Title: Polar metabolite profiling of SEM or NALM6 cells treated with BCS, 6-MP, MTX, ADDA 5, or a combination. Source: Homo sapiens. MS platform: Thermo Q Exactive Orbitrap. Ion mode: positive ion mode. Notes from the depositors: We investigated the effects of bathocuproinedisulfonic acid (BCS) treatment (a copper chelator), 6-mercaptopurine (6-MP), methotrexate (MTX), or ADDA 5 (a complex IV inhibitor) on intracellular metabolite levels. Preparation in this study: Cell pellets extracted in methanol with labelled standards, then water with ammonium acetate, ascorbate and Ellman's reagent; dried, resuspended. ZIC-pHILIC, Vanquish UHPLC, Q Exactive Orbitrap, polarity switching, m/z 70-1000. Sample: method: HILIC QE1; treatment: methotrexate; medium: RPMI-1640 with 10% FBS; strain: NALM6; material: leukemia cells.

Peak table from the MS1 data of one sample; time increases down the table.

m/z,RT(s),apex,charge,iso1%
75.055,7,7.8e5,-,-
181.060,7,5.5e4,-,-
219.134,8,4.9e4,-,-
131.081,10,4.1e4,-,-
327.008,11,5.2e4,-,-
112.095,13,7.1e4,-,-
123.936,13,5.9e4,-,-
140.045,13,5.6e4,-,-
300.216,13,3.8e4,-,-
736.541,14,8.8e5,1,59
708.510,14,7.0e5,1,50
533.291,14,3.1e5,1,27
338.156,14,2.5e5,-,-
450.255,14,2.1e5,-,-
521.196,14,1.8e5,1,48
765.574,14,8.3e4,-,-
427.166,14,6.5e4,-,-
439.223,14,6.1e4,-,-
282.142,14,5.6e4,-,-
80.166,14,5.1e4,-,-
80.165,14,4.8e4,-,-
209.153,14,4.7e4,-,-
551.170,16,8.0e4,-,-
268.115,16,7.4e4,-,-
185.055,16,4.3e4,-,-
143.081,16,3.9e4,-,-
307.266,17,5.9e4,-,-
245.072,17,4.8e4,-,-
123.447,20,7.8e4,-,-
214.089,22,6.4e4,-,-
72.068,23,7.6e5,-,-
124.123,23,4.6e5,-,-
124.074,23,1.1e5,-,-
183.087,23,6.3e4,-,-
137.065,23,4.3e4,-,-
139.086,25,9.3e4,-,-
761.585,25,8.9e4,-,-
248.091,25,4.9e4,-,-
436.222,26,7.3e4,-,-
682.485,26,4.5e4,-,-
75.100,28,5.8e5,-,-
219.174,28,6.1e4,-,-
161.070,29,6.9e4,-,-
87.091,31,1.2e5,-,-
117.138,31,9.5e4,-,-
84.063,31,9.4e4,-,-
152.047,31,6.2e4,-,-
144.076,31,6.1e4,-,-
139.073,32,8.0e5,-,-
82.052,32,3.7e5,-,-
99.068,32,2.9e5,-,-
98.047,32,1.8e5,-,-
236.110,32,1.2e5,-,-
98.075,32,1.0e5,-,-
164.101,32,7.9e4,-,-
186.148,32,7.3e4,-,-
130.061,32,6.7e4,-,-
436.341,32,6.6e4,-,-
445.977,32,6.5e4,-,-
152.070,32,6.2e4,-,-
169.072,32,5.9e4,-,-
184.133,32,5.8e4,-,-
123.447,32,5.7e4,-,-
73.039,32,5.3e4,-,-
98.096,32,4.7e4,-,-
124.124,34,4.0e5,-,-
142.061,34,7.1e4,-,-
165.065,34,5.8e4,-,-
179.081,35,2.0e5,-,-
73.076,35,1.6e5,-,-
89.034,35,1.6e5,-,-
102.066,35,1.5e5,-,-
115.123,35,1.5e5,-,-
168.068,35,1.2e5,-,-
160.901,35,8.5e4,-,-
158.092,35,7.4e4,-,-
103.050,35,6.6e4,-,-
339.160,35,5.8e4,-,-
193.042,35,5.2e4,-,-
245.072,35,4.8e4,-,-
300.216,35,4.6e4,-,-
124.072,37,2.3e5,-,-
124.105,37,1.7e5,-,-
182.165,37,1.3e5,-,-
144.138,37,6.6e4,-,-
176.139,37,6.3e4,-,-
445.382,37,6.0e4,-,-
208.169,37,5.3e4,-,-
169.060,37,4.7e4,-,-
477.166,37,4.4e4,-,-
308.167,38,5.1e4,-,-
244.088,40,6.4e4,-,-
160.096,40,6.2e4,-,-
114.110,40,6.0e4,-,-
182.190,40,5.9e4,-,-
256.226,40,5.4e4,-,-
358.182,40,5.2e4,-,-
179.111,40,5.2e4,-,-
138.102,40,5.2e4,-,-
254.120,41,2.0e5,-,-
286.248,41,1.1e5,-,-
338.341,43,7.0e4,-,-
242.174,43,6.7e4,-,-
124.065,43,6.5e4,-,-
191.163,43,4.6e4,-,-
327.007,43,4.2e4,-,-
156.990,44,7.5e4,-,-
150.018,44,5.7e4,-,-
161.096,44,4.9e4,-,-
197.122,46,5.3e4,-,-
124.124,47,4.5e5,-,-
88.021,47,9.6e4,-,-
121.028,47,6.6e4,-,-
130.086,47,6.4e4,-,-
163.075,47,6.1e4,-,-
140.016,47,5.2e4,-,-
140.126,49,1.0e5,-,-
128.070,49,9.1e4,-,-
396.998,49,6.5e4,-,-
156.029,49,6.3e4,-,-
302.247,49,6.1e4,-,-
376.004,49,3.9e4,-,-
453.256,50,1.4e5,-,-
534.295,50,1.3e5,-,-
503.228,50,9.3e4,-,-
278.247,50,7.4e4,-,-
512.284,50,5.8e4,-,-
168.065,50,5.5e4,-,-
234.917,50,5.3e4,-,-
148.086,50,4.3e4,-,-
124.096,52,4.1e5,-,-
152.081,52,7.1e4,-,-
135.055,52,5.9e4,-,-
123.100,52,5.6e4,-,-
143.081,53,4.6e4,-,-
177.127,55,4.6e4,-,-
144.065,55,3.8e4,-,-
738.546,56,1.7e5,-,-
399.178,56,7.5e4,-,-
682.485,56,7.3e4,-,-
468.240,56,7.1e4,-,-
746.603,56,6.4e4,-,-
162.066,56,6.4e4,-,-
339.160,56,6.1e4,-,-
665.459,56,6.1e4,-,-
420.115,56,5.4e4,-,-
448.232,56,4.9e4,-,-
123.091,56,4.8e4,-,-
137.065,56,4.6e4,-,-
289.246,56,4.3e4,-,-
158.165,58,5.8e4,-,-
186.076,58,5.6e4,-,-
243.056,58,5.1e4,-,-
213.098,59,6.8e4,-,-
155.106,59,5.6e4,-,-
88.075,61,7.0e5,-,-
101.071,61,5.8e5,-,-
146.980,61,8.5e4,-,-
385.203,61,6.6e4,-,-
89.034,61,6.0e4,-,-
363.160,61,5.6e4,-,-
256.226,61,5.5e4,-,-
295.211,61,4.0e4,-,-
124.077,62,3.7e5,-,-
129.065,62,7.0e4,-,-
225.196,62,6.9e4,-,-
117.070,62,5.8e4,-,-
76.039,64,4.0e5,-,-
91.050,64,1.1e5,-,-
219.135,64,6.0e4,-,-
139.098,64,5.5e4,-,-
72.068,65,7.1e5,-,-
99.055,65,5.8e5,-,-
156.076,65,5.1e5,-,-
181.108,65,1.7e5,-,-
165.077,65,1.7e5,-,-
71.060,65,1.3e5,-,-
183.087,65,1.2e5,-,-
149.094,65,1.2e5,-,-
98.067,65,1.1e5,-,-
176.139,65,9.2e4,-,-
98.097,65,7.3e4,-,-
73.039,65,6.4e4,-,-
114.110,65,5.0e4,-,-
110.060,65,4.7e4,-,-
124.049,67,5.5e5,-,-
119.085,67,4.1e5,-,-
97.063,67,9.1e4,-,-
164.034,67,5.9e4,-,-
252.104,69,5.0e4,-,-
365.025,70,7.0e4,-,-
181.060,70,5.1e4,-,-
165.065,72,6.5e4,-,-
171.076,72,5.9e4,-,-
344.227,72,5.5e4,-,-
95.060,74,1.3e5,-,-
119.081,74,1.1e5,-,-
128.070,74,7.9e4,-,-
135.055,74,5.7e4,-,-
289.247,74,4.8e4,-,-
